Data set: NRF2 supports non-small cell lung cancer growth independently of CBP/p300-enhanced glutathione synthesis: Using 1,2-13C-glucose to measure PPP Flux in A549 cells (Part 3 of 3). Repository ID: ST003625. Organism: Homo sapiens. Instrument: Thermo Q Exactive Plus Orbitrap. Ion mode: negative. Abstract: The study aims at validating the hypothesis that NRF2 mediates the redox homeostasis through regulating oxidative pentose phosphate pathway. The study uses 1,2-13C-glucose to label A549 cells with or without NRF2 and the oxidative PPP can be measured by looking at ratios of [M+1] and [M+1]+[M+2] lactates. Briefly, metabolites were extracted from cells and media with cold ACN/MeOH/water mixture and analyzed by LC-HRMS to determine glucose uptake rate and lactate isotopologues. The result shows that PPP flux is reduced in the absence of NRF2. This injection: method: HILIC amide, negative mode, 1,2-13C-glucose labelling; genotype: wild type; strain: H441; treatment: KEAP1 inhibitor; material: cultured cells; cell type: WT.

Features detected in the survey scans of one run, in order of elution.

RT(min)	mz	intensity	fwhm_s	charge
9.65	89.023	2.2e6	76	-
9.73	119.016	7.9e5	9	-
9.75	88.039	1.2e6	76	-
9.76	115.003	5.5e5	39	-
9.77	82.953	4.2e6	1	-
9.78	142.019	6.3e5	14	-
9.80	61.987	3.7e6	3	-
9.82	61.017	4.9e6	1	-
9.82	82.953	4.3e6	4	-
9.83	91.030	1.2e6	7	-
9.84	61.987	3.8e6	5	-
9.86	84.950	1.5e6	7	-
9.86	119.016	7.5e5	1	-
9.90	130.086	4.5e5	2	-
9.90	82.953	4.4e6	4	-
9.90	112.050	3.0e5	10	-
9.92	119.016	7.5e5	4	1
9.92	61.987	3.7e6	9	-
9.92	91.030	1.1e6	3	-
9.96	82.953	4.0e6	1	-
9.96	133.013	5.1e6	40	-
9.96	111.019	1.0e6	5	-
9.96	130.086	4.4e5	9	1
9.98	119.016	7.8e5	4	-
10.00	82.953	4.1e6	2	-
10.04	119.016	7.7e5	5	-
10.05	142.019	6.2e5	11	-
10.06	82.953	4.1e6	2	-
10.08	82.953	4.3e6	1	-
10.09	84.950	1.6e6	11	-
10.09	119.016	7.8e5	2	-
10.11	82.953	4.3e6	5	-
10.12	61.987	3.6e6	4	-
10.12	119.016	7.7e5	3	-
10.14	61.017	4.8e6	2	-
10.16	61.987	3.6e6	2	-
10.16	119.034	5.8e5	26	-
10.20	111.019	1.1e6	15	-
10.22	119.016	7.6e5	8	-
10.24	142.019	6.5e5	7	-
10.25	111.019	1.0e6	19	-
10.26	82.953	4.2e6	4	-
10.26	119.034	5.8e5	27	-
10.29	61.987	3.5e6	3	-
10.31	119.016	7.6e5	7	-
10.31	61.017	4.9e6	2	-
10.35	61.017	5.1e6	3	-
10.36	61.987	3.5e6	3	-
10.39	82.953	4.2e6	2	-
10.40	91.030	1.0e6	5	-
10.41	61.987	3.4e6	1	-
10.41	142.019	6.2e5	8	-
10.43	82.953	4.3e6	5	-
10.44	61.987	3.5e6	3	-
10.45	84.950	1.5e6	6	-
10.45	119.016	7.0e5	1	-
10.45	61.017	5.1e6	3	-
10.49	91.030	1.2e6	6	-
10.49	119.016	7.5e5	3	1
10.49	129.055	4.4e5	25	1
10.53	134.046	1.4e6	5	-
10.53	82.953	4.4e6	5	-
10.54	61.987	3.4e6	2	-
10.56	61.987	3.3e6	1	-
10.56	111.019	9.5e5	6	-
10.58	82.953	4.3e6	3	-
10.63	84.950	1.6e6	6	-
10.63	134.046	1.3e6	47	-
10.63	116.927	2.0e6	26	-
10.63	119.016	7.7e5	17	-
10.66	82.953	4.2e6	2	-
10.67	111.019	8.9e5	1	-
10.68	61.987	3.2e6	2	-
10.71	91.030	1.1e6	27	-
10.71	111.019	9.6e5	9	-
10.71	191.019	8.1e5	268	-
10.71	121.028	5.0e5	20	-
10.72	82.953	4.3e6	3	-
10.72	61.987	3.3e6	2	-
10.72	84.950	1.5e6	9	-
10.75	61.987	3.3e6	2	-
10.76	193.026	3.6e5	268	-
10.77	82.953	4.2e6	2	-
10.81	61.017	5.1e6	1	-
10.81	119.016	7.0e5	2	-
10.81	129.055	4.6e5	30	-
10.82	82.953	4.3e6	3	-
10.82	133.013	4.0e6	3	-
10.83	61.017	4.9e6	1	-
10.86	82.953	4.2e6	3	-
10.86	115.039	5.4e5	253	-
10.86	111.019	9.4e5	4	-
10.87	61.987	3.1e6	1	-
10.89	89.023	2.2e6	9	-
10.90	133.013	4.0e6	5	-
10.92	61.017	5.1e6	4	-
10.92	82.953	4.3e6	4	-
10.92	111.019	9.2e5	5	-
10.92	119.016	7.4e5	8	-
10.92	202.987	4.1e5	295	-
10.95	119.016	7.4e5	3	-
10.96	61.987	3.2e6	5	-
10.96	84.950	1.5e6	3	-
10.97	82.953	4.3e6	2	-
10.98	61.017	5.1e6	2	-
10.99	141.019	1.6e6	1	-
10.99	141.022	1.1e6	1	-
10.99	141.010	1.1e6	2	-
10.99	172.962	9.0e5	2	-
10.99	141.024	7.7e5	2	-
10.99	172.965	6.4e5	1	-
10.99	248.987	5.3e5	1	-
10.99	248.959	5.1e5	2	-
11.00	61.987	3.1e6	1	-
11.00	111.019	9.6e5	5	-
11.00	84.950	1.5e6	4	-
11.01	82.953	4.2e6	2	-
11.03	61.017	4.8e6	2	-
11.03	119.016	6.9e5	4	-
11.06	114.055	6.5e5	46	-
11.07	119.016	7.4e5	2	-
11.08	116.927	1.8e6	40	-
11.08	111.019	9.7e5	3	-
11.09	61.987	3.2e6	5	-
11.10	82.953	4.3e6	5	-
11.10	84.950	1.5e6	10	-
11.11	89.023	2.1e6	13	-
11.11	135.020	4.2e5	13	-
11.12	61.017	4.9e6	2	-
11.12	119.016	7.3e5	6	-
11.12	61.987	3.1e6	3	-
11.16	61.987	3.1e6	1	-
11.19	119.016	7.4e5	2	-
11.21	61.017	5.1e6	2	-
11.21	82.953	4.2e6	4	-
11.22	84.950	1.5e6	3	-
11.22	218.006	3.6e5	295	-
11.23	115.039	5.4e5	16	-
11.24	61.017	5.1e6	3	-
11.24	91.030	1.0e6	19	-
11.25	82.953	4.3e6	5	-
11.25	142.019	6.7e5	52	-
11.26	61.987	3.2e6	6	-
11.26	89.023	2.2e6	59	-
11.28	84.950	1.6e6	2	-
11.28	96.968	1.2e6	27	-
11.28	121.028	4.8e5	25	-
11.28	111.019	9.1e5	7	-
11.30	133.013	3.4e6	2	-
11.30	111.019	8.9e5	4	-
11.31	61.017	4.9e6	2	-
11.32	61.017	5.1e6	1	-
11.33	84.950	1.5e6	3	-
11.33	135.020	3.8e5	4	-
11.34	82.953	4.2e6	3	-
11.34	142.019	5.9e5	5	-
11.35	82.953	4.3e6	1	-
11.35	133.013	3.5e6	3	-
11.36	119.016	7.6e5	10	-
11.37	61.017	5.0e6	1	-
11.37	84.950	1.5e6	5	-
11.38	82.953	4.3e6	4	-
11.38	111.019	9.4e5	2	-
11.39	133.013	3.5e6	23	-
11.40	115.039	4.6e5	5	-
11.40	135.020	3.8e5	5	-
11.41	142.019	6.4e5	13	-
11.43	61.987	3.0e6	5	-
11.47	61.987	3.1e6	8	-
11.47	119.034	5.7e5	29	-
11.49	135.020	3.4e5	4	-
11.52	129.055	4.5e5	36	-
11.54	61.017	5.1e6	3	-
11.54	119.016	6.8e5	2	-
11.56	84.950	1.5e6	7	-
11.57	119.016	6.8e5	1	-
11.57	61.017	5.0e6	1	-
11.58	84.950	1.5e6	3	-
11.59	115.039	5.0e5	14	-
11.59	135.020	3.2e5	3	-
11.60	91.030	9.9e5	7	-
11.60	82.953	4.4e6	8	-
11.63	111.019	8.5e5	3	-
11.64	82.953	4.1e6	1	-
11.67	111.019	8.2e5	1	-
11.68	61.017	5.1e6	2	-
11.68	61.987	3.0e6	6	-
11.68	116.927	1.5e6	6	-
11.68	115.039	5.2e5	11	1
11.70	111.019	8.0e5	1	-
11.70	61.017	4.9e6	2	-
11.73	82.953	4.1e6	1	-
11.74	61.017	4.9e6	2	-
11.74	84.950	1.6e6	16	-
11.75	82.953	4.6e6	4	-
11.75	61.987	3.1e6	6	-
11.75	115.002	3.8e5	20	-
11.76	61.017	4.9e6	1	-
11.77	119.016	7.7e5	13	-
11.77	135.020	3.4e5	18	-
11.78	133.013	2.9e6	10	-
11.79	61.017	5.1e6	3	-
11.82	111.019	8.5e5	11	-
11.84	82.953	4.4e6	3	-
11.86	82.953	4.3e6	1	-
11.86	142.019	5.7e5	3	-
11.89	84.950	1.5e6	2	-
11.90	82.953	4.4e6	4	-
11.90	61.987	3.1e6	7	-
11.91	119.016	7.1e5	5	-
11.94	61.987	3.0e6	3	-
11.99	82.953	4.2e6	2	-
11.99	111.019	9.0e5	7	-
11.99	135.020	3.3e5	4	-
12.00	61.017	5.1e6	2	-
12.00	133.013	2.9e6	4	-
12.02	61.987	3.0e6	4	-
12.04	111.019	8.5e5	5	-
12.05	133.013	2.8e6	2	-
12.06	135.020	3.2e5	6	-
12.09	82.953	4.4e6	3	-
12.12	61.987	3.1e6	5	-
12.13	61.017	5.1e6	2	-
12.13	82.953	4.4e6	3	-
12.13	91.030	1.1e6	44	-
12.14	119.016	7.4e5	8	-
12.14	133.013	2.7e6	2	-
12.15	111.019	8.5e5	4	-
12.15	142.019	6.3e5	19	-
12.16	84.950	1.6e6	17	-
12.16	115.039	5.3e5	20	1
12.16	135.020	2.9e5	5	-
12.17	133.013	2.9e6	3	-
12.19	61.017	5.1e6	1	-
12.21	61.017	5.1e6	2	-
12.21	61.987	3.0e6	7	-
12.21	135.020	3.2e5	2	-
12.21	133.013	2.7e6	9	-
12.22	115.002	3.6e5	35	-
12.22	82.953	4.5e6	3	-
12.22	84.950	1.6e6	8	-
12.26	135.020	3.1e5	4	-
12.27	82.953	4.4e6	2	-
12.36	119.016	7.3e5	3	-
12.36	61.987	3.1e6	5	-
12.36	135.020	2.9e5	3	-
12.38	119.016	7.8e5	6	-
12.39	61.987	3.0e6	2	-
12.41	135.020	3.0e5	2	-
12.41	82.953	4.7e6	9	-
12.41	84.950	1.7e6	7	-
12.44	135.020	3.2e5	2	-
12.47	135.020	3.1e5	5	-
12.47	133.013	2.8e6	9	-
12.47	115.039	5.3e5	21	-
12.48	84.950	1.7e6	2	-
12.51	61.987	3.1e6	4	-
12.53	61.987	3.2e6	2	-
12.55	84.950	1.7e6	5	-
12.56	61.987	3.2e6	3	-
12.57	82.953	4.9e6	5	-
12.57	135.020	3.1e5	3	-
12.62	61.987	3.2e6	4	-
12.65	119.016	8.5e5	5	1
12.65	123.901	5.8e5	34	-
12.65	135.020	3.1e5	8	-
12.67	115.039	5.5e5	10	-
12.68	61.987	3.3e6	4	-
12.69	133.013	2.8e6	2	-
12.69	84.950	1.9e6	10	-
12.70	119.016	8.1e5	7	-
12.72	133.013	2.8e6	3	-
12.75	115.039	5.8e5	7	-
12.77	133.013	2.6e6	2	-
12.81	116.971	3.0e5	15	-
12.82	84.950	2.1e6	4	-
12.84	123.901	7.0e5	6	-
12.84	60.017	3.4e5	1	-
12.84	84.950	2.1e6	5	-
12.85	297.153	2.9e5	3	-
12.87	61.987	3.5e6	10	-
12.87	311.169	8.7e5	3	1
12.87	115.039	6.5e5	12	-
12.88	325.184	9.9e5	3	1
12.88	119.016	8.4e5	6	-
12.89	339.200	7.3e5	3	1
12.90	61.987	3.8e6	4	-
12.90	116.933	5.9e5	4	-
12.90	346.260	5.3e5	4	1
12.90	473.283	3.6e5	3	1
12.91	281.249	5.9e5	4	-
12.92	116.933	6.8e5	1	-
12.94	179.037	4.7e5	219	-
12.96	119.016	1.1e6	5	-
12.98	61.987	4.2e6	3	-
